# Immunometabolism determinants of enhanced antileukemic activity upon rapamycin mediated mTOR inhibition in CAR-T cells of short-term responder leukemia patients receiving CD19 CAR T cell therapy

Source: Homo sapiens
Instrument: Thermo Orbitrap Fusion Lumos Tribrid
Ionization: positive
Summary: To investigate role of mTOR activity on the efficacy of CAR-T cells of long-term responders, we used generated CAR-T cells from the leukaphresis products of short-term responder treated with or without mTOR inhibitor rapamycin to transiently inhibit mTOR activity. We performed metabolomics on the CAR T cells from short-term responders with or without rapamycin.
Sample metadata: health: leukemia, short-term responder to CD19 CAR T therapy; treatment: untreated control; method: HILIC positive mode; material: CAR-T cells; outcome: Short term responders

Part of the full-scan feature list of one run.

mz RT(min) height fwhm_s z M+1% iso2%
254.175 6.43 1.1e5 38 - - -
165.983 6.45 1.5e5 58 - - -
120.081 6.47 7.6e5 5 - - -
211.997 6.47 1.1e5 3 - - -
90.055 6.48 8.3e5 5 - - -
103.955 6.49 1.3e6 32 - - -
74.098 6.49 3.8e5 26 - - -
167.107 6.50 1.2e5 23 - - -
211.993 6.50 2.9e5 80 - - -
238.191 6.50 1.7e5 9 - - -
184.108 6.50 1.2e5 39 - - -
212.128 6.50 1.1e5 48 - - -
214.144 6.50 1.1e5 34 - - -
121.966 6.51 1.3e6 4 - - -
81.045 6.51 7.2e5 6 - - -
100.076 6.53 6.1e5 5 - - -
97.076 6.53 5.9e5 6 - - -
208.999 6.53 1.7e5 82 - - -
102.131 6.55 5.4e5 15 - - -
144.986 6.56 2.8e5 12 - - -
120.081 6.58 1.0e6 7 - - -
136.062 6.59 7.4e5 8 - - -
100.076 6.59 6.4e5 6 - - -
121.966 6.60 1.2e6 5 - - -
144.989 6.60 3.7e5 20 - - -
253.118 6.60 1.4e5 87 - - -
730.538 6.60 1.4e5 29 - - -
97.076 6.61 5.6e5 6 - - -
144.988 6.61 3.9e5 14 - - -
138.091 6.62 5.1e5 44 - - -
578.522 6.62 1.5e5 23 - - -
110.060 6.62 1.3e5 16 - - -
169.097 6.62 1.2e5 44 - - -
432.238 6.62 1.1e5 67 - - -
81.045 6.63 8.2e5 13 - - -
161.064 6.63 2.2e5 34 - - -
96.044 6.63 1.2e5 69 - - -
111.055 6.64 1.2e6 5 - - -
297.083 6.64 1.2e5 47 - - -
141.102 6.64 1.2e5 49 - - -
121.966 6.66 1.0e6 4 - - -
334.186 6.66 1.2e5 42 - - -
205.004 6.66 1.2e5 76 - - -
186.993 6.67 1.9e5 26 - - -
570.457 6.67 1.5e5 46 - - -
312.156 6.67 1.3e5 36 - - -
97.076 6.68 6.0e5 9 - - -
716.522 6.68 4.3e5 19 1 48 -
496.421 6.68 1.1e5 58 - - -
84.044 6.69 1.5e5 61 - - -
194.118 6.69 1.2e5 18 - - -
88.112 6.71 3.3e5 21 - - -
577.519 6.71 3.3e5 19 - - -
364.142 6.71 2.4e5 53 - - -
162.066 6.71 2.3e5 72 - - -
119.086 6.71 1.4e5 82 - - -
292.191 6.71 1.1e5 40 - - -
102.055 6.73 2.5e5 61 - - -
121.966 6.74 1.0e6 5 - - -
169.966 6.74 1.5e5 21 - - -
649.465 6.75 1.2e5 2 - - -
154.061 6.75 1.1e5 46 - - -
118.123 6.76 9.1e5 12 - - -
100.076 6.76 6.1e5 9 - - -
163.123 6.77 1.7e5 31 - - -
185.959 6.79 3.8e5 10 - - -
522.597 6.79 1.1e5 30 - - -
111.055 6.80 1.3e6 9 - - -
118.123 6.80 1.2e6 3 - - -
81.045 6.80 7.0e5 5 - - -
97.065 6.80 3.7e5 134 - - -
690.506 6.80 2.5e5 21 - - -
430.389 6.80 1.2e5 89 - - -
182.129 6.80 1.1e5 39 - - -
304.176 6.81 1.1e5 33 - - -
736.542 6.82 1.1e5 48 - - -
117.066 6.83 1.6e5 26 - - -
106.065 6.83 1.1e5 18 - - -
144.985 6.84 2.8e5 7 - - -
99.092 6.84 1.4e5 31 - - -
231.124 6.84 1.1e5 44 - - -
97.076 6.85 6.1e5 6 - - -
150.112 6.85 2.3e5 27 - - -
230.004 6.85 1.5e5 61 - - -
127.050 6.85 1.3e5 16 - - -
178.071 6.86 1.2e6 52 - - -
113.046 6.86 2.7e5 87 - - -
270.145 6.86 2.0e5 38 - - -
691.509 6.86 1.2e5 18 - - -
128.082 6.86 1.1e5 45 - - -
113.060 6.87 1.4e5 81 - - -
432.280 6.87 1.1e5 72 - - -
200.128 6.88 1.5e5 22 - - -
333.335 6.88 1.2e5 61 - - -
512.416 6.88 1.1e5 100 - - -
74.098 6.89 4.4e5 9 - - -
87.092 6.89 2.8e5 46 - - -
144.988 6.89 2.3e5 17 - - -
103.125 6.89 2.1e5 46 - - -
179.074 6.89 1.1e5 47 - - -
93.070 6.89 1.1e5 20 - - -
121.966 6.91 1.1e6 11 - - -
200.237 6.91 1.8e5 102 - - -
193.006 6.91 1.4e5 49 - - -
209.117 6.91 1.1e5 84 - - -
112.039 6.92 2.6e5 80 - - -
346.132 6.92 1.9e5 58 - - -
218.212 6.92 1.3e5 21 - - -
565.567 6.92 1.3e5 4 - - -
211.181 6.92 1.2e5 24 - - -
153.102 6.92 1.2e5 44 - - -
139.075 6.94 1.5e5 11 - - -
100.076 6.95 6.8e5 17 - - -
102.091 6.95 3.5e5 130 - - -
121.084 6.95 2.9e5 20 - - -
100.039 6.95 1.5e5 14 - - -
164.057 6.95 1.3e5 24 - - -
125.023 6.96 1.3e5 22 - - -
181.134 6.96 1.3e5 50 - - -
290.269 6.97 2.8e5 31 - - -
248.170 6.97 1.5e5 15 - - -
146.045 6.97 1.3e5 13 - - -
101.107 6.98 4.7e5 27 - - -
88.050 6.98 3.1e5 2 - - -
228.020 6.99 9.5e5 115 - - -
88.076 6.99 5.7e5 3 - - -
137.107 6.99 5.2e5 23 - - -
551.632 6.99 2.3e5 73 - - -
72.081 6.99 1.3e5 33 - - -
487.014 6.99 1.1e5 25 - - -
75.100 7.00 7.8e5 4 - - -
141.066 7.00 2.8e5 33 - - -
160.080 7.00 1.8e5 17 - - -
230.248 7.00 1.8e5 11 - - -
131.118 7.00 1.4e5 21 - - -
144.991 7.00 1.1e5 5 - - -
210.113 7.00 1.1e5 41 - - -
139.123 7.01 8.3e5 41 - - -
144.989 7.01 2.2e5 12 - - -
167.154 7.01 1.1e5 18 - - -
88.050 7.02 1.2e6 3 - - -
247.167 7.02 1.0e6 27 - - -
268.923 7.02 3.8e5 44 - - -
813.683 7.02 3.0e5 26 - - -
152.107 7.02 1.4e5 27 - - -
106.065 7.02 1.3e5 4 - - -
117.102 7.02 1.3e5 14 - - -
135.080 7.02 1.1e5 16 - - -
111.055 7.04 1.1e6 5 - - -
73.076 7.04 5.5e5 7 - - -
550.628 7.04 4.7e5 82 - - -
111.092 7.04 2.7e5 85 - - -
128.071 7.04 1.4e5 25 - - -
290.106 7.04 1.3e5 30 - - -
229.020 7.04 1.2e5 22 - - -
88.076 7.05 6.8e5 3 - - -
224.176 7.05 2.0e5 37 - - -
204.020 7.05 1.6e5 87 - - -
85.028 7.05 1.4e5 29 - - -
127.098 7.05 1.2e5 10 - - -
90.091 7.06 2.5e5 14 - - -
706.590 7.06 2.0e5 26 - - -
134.096 7.06 1.8e5 16 - - -
186.160 7.06 1.7e5 9 - - -
85.076 7.06 1.3e5 16 - - -
731.606 7.06 1.2e5 39 - - -
242.223 7.06 1.1e5 5 - - -
129.102 7.07 1.2e6 12 1 8 -
73.076 7.07 7.2e5 3 - - -
127.087 7.07 6.8e5 17 - - -
196.144 7.07 3.8e5 33 - - -
242.284 7.07 1.4e5 44 - - -
151.123 7.07 1.1e5 28 - - -
145.097 7.08 3.8e5 20 - - -
184.073 7.08 2.7e5 23 - - -
106.069 7.08 2.2e5 6 - - -
166.072 7.08 1.9e5 13 - - -
546.488 7.08 1.8e5 8 1 43 -
814.687 7.08 1.6e5 19 - - -
236.176 7.08 1.5e5 21 - - -
184.144 7.08 1.5e5 13 - - -
180.150 7.08 1.3e5 7 - - -
88.076 7.09 1.2e6 2 - - -
115.087 7.09 7.0e5 7 - - -
182.165 7.09 4.5e5 19 1 16 -
170.129 7.09 4.2e5 7 - - -
114.066 7.09 2.8e5 16 - - -
75.055 7.09 2.4e5 6 - - -
197.165 7.09 2.0e5 6 - - -
401.207 7.09 1.7e5 6 - - -
312.363 7.09 1.3e5 40 - - -
126.055 7.09 1.3e5 12 - - -
165.139 7.10 1.8e5 14 - - -
154.097 7.10 1.1e5 11 - - -
86.096 7.11 1.0e6 5 - - -
156.113 7.11 7.2e5 34 1 13 -
102.131 7.11 3.9e5 19 - - -
106.065 7.11 2.5e5 7 - - -
120.066 7.11 1.3e5 14 - - -
123.092 7.11 1.3e5 59 - - -
